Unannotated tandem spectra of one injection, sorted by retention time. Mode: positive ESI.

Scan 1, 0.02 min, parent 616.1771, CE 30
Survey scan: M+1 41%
64.4173=39;68.4269=36;87.4626=40;91.5513=39;121.3332=37;256.6711=37;276.8741=46;373.4703=39;557.1599=100;616.1733=84

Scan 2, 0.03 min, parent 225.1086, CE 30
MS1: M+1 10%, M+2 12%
57.9237=3;79.9151=3;101.0090=18;101.9593=3;102.1282=4;119.0194=60;124.0246=10;137.0295=25;142.0351=100;143.0560=3;144.8347=3;150.0675=3;160.0455=32;161.0661=37;179.0767=26

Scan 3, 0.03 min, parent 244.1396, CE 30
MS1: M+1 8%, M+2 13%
58.0742=5;101.0087=32;119.0194=100;130.1095=7;137.0296=45;139.1809=7;140.0335=7;142.0353=74;143.0556=9;160.0459=13;161.0296=11;161.0662=83;179.0398=16;179.0762=60;184.0821=9

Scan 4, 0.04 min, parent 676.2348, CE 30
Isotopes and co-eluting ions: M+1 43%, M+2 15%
55.9228=14;66.9366=15;78.8865=16;92.0979=16;143.1545=17;273.2193=18;324.6835=19;616.1761=100

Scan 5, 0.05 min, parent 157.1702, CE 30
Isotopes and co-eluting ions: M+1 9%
50.3437=8;50.7352=8;53.1867=8;53.5832=8;63.1281=10;65.4002=8;91.5540=12;129.0185=9;131.0554=11;157.1700=100

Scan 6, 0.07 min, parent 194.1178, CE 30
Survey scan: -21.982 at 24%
58.0662=10;107.0566=6;135.0444=30;194.1174=100

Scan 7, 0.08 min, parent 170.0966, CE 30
61.0397=6;65.0239=7;75.9235=7;86.0973=8;123.1171=8;161.1559=7;170.0968=100

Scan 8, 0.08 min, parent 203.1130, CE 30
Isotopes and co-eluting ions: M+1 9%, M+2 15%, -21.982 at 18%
71.9625=50;102.9103=55;119.0194=100;143.0369=61

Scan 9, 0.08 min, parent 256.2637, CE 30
54.4365=32;54.5286=26;72.2457=35;77.2982=34;86.8799=35;91.5526=65;117.2608=34;256.2641=100

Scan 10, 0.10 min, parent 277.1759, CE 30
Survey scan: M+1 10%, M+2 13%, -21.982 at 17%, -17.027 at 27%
66.8127=39;75.7034=44;91.5557=74;105.2557=47;118.3508=39;210.8978=56;277.1760=100

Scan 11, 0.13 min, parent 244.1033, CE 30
101.0089=21;102.9064=5;103.0758=5;119.0194=100;137.0298=44;138.0266=5;142.0352=52;160.0458=22;161.0660=64;170.7945=5;179.0767=49;184.0814=8

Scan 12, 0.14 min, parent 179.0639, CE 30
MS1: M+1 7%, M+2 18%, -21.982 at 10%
52.9908=18;74.0032=21;84.2389=22;91.8274=22;94.6724=24;109.8218=22;137.2851=25;179.0640=100

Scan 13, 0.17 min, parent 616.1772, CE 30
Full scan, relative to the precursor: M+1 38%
125.0046=33;213.9047=35;233.2185=42;277.2380=33;282.8696=35;350.4182=38;357.9729=36;391.0611=39;446.7939=40;511.2863=41;557.1578=77;616.1770=100

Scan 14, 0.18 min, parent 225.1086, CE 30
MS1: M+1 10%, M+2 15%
70.9181=2;82.9989=3;87.0170=3;101.0092=11;119.0193=59;124.0249=8;137.0298=25;142.0351=100;160.0456=33;161.0661=34;179.0402=3;179.0761=26;204.9756=3

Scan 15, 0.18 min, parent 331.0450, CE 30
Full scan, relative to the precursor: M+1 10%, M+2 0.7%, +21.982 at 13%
56.9658=19;109.9918=2;125.1077=10;128.0023=3;130.0175=4;142.0177=4;144.0335=5;146.0129=4;164.0230=8;172.0282=7;181.0650=10;182.0126=3;182.0335=3;183.0441=5;190.0391=3;197.0594=3;199.0386=3;199.0756=26;200.0232=6;201.0546=10;207.0440=4;213.0541=5;216.0184=3;217.0861=15;219.0653=4;225.0547=66;231.0656=9;243.0654=92;245.0446=6;251.0347=5;259.0603=3;261.0761=25;269.0446=41;287.0551=100;305.0657=53;331.0451=30

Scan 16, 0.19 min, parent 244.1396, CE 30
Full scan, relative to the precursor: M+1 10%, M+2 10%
69.9399=4;96.9770=4;101.0089=23;101.9642=5;119.0194=100;120.9007=4;124.0248=10;137.0294=39;140.1321=5;142.0351=62;160.0461=29;161.0659=91;179.0767=56;184.0811=6;241.2493=5

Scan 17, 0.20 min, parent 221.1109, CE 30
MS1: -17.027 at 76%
52.4823=11;56.5286=10;62.7485=13;66.7186=13;71.6705=11;73.3763=12;77.3365=15;175.0865=17;221.1098=100

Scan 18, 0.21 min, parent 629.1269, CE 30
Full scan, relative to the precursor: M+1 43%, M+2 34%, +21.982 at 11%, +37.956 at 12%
81.0658=4;91.8602=4;114.8943=6;183.0418=5;292.0818=4;315.0674=62;319.2469=4;337.0497=11;412.9632=25;424.1064=6;514.1015=11;629.1273=100

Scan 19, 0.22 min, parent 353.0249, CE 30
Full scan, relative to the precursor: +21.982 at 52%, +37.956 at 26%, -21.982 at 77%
71.0167=1;96.9578=2;112.8958=1;114.8932=1;165.9790=2;183.9890=2;186.0040=1;222.0068=1;237.0522=1;263.0283=1;264.7433=1;265.0466=3;267.0249=1;281.0389=17;283.0585=1;293.0030=1;295.8586=1;299.0488=2;307.0180=2;309.0378=8;325.0295=8;327.0458=1;353.0240=100

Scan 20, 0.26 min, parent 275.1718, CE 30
78.9565=3;94.9303=100;116.8912=4;135.0025=3;136.9401=4

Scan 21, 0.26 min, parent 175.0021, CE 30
60.0567=45;70.0662=63;70.0703=31;88.0223=98;114.8935=63;116.0711=61;130.0325=100;130.0865=43;134.0193=69

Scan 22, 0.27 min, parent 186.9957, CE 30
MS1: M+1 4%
88.0223=3;104.9929=100;112.8963=8

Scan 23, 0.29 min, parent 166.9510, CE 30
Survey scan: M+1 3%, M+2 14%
83.0688=13;120.0812=21;121.0848=91;126.0224=100;149.0245=19;157.8745=13;166.9509=17

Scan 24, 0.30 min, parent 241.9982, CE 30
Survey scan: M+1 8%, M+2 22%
214.9332=31;241.9979=100

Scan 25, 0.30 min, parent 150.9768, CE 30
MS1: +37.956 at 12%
52.8019=25;58.2605=32;60.5206=29;64.1011=28;72.3195=29;81.0709=34;91.5532=100

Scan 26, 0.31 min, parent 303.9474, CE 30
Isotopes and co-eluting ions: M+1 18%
57.5340=15;77.0762=15;91.5549=24;99.4022=16;110.4586=15;138.9381=100;139.9421=63

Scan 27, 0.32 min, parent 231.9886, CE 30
69.0986=66;78.9567=92;191.0767=100;222.9000=76

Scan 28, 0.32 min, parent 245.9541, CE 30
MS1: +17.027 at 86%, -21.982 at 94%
55.2538=11;91.5527=100;94.5418=16;127.8465=13;184.2639=16;194.8528=15

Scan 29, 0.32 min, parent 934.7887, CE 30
79.8841=22;114.8933=34;136.9405=100;176.8758=37;234.9181=34;529.5165=31;577.2177=29

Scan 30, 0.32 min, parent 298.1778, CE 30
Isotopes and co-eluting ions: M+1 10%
61.6515=62;66.3367=65;78.9885=73;90.4431=71;91.5553=100;97.8343=67;98.2531=71;129.3547=77;137.6694=78;145.2659=75;151.3503=79;216.0158=92

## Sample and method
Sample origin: Homo sapiens
Instrument: Thermo Q Exactive Orbitrap
This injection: extract: methanol; method: reversed-phase C18, positive mode; clinical group: healthy control; material: whole blood; chromatography: Reversed phase; Phenomenex Kinetex C18 (30 x 2.1mm,1.7um); disease state: Healthy control
Project: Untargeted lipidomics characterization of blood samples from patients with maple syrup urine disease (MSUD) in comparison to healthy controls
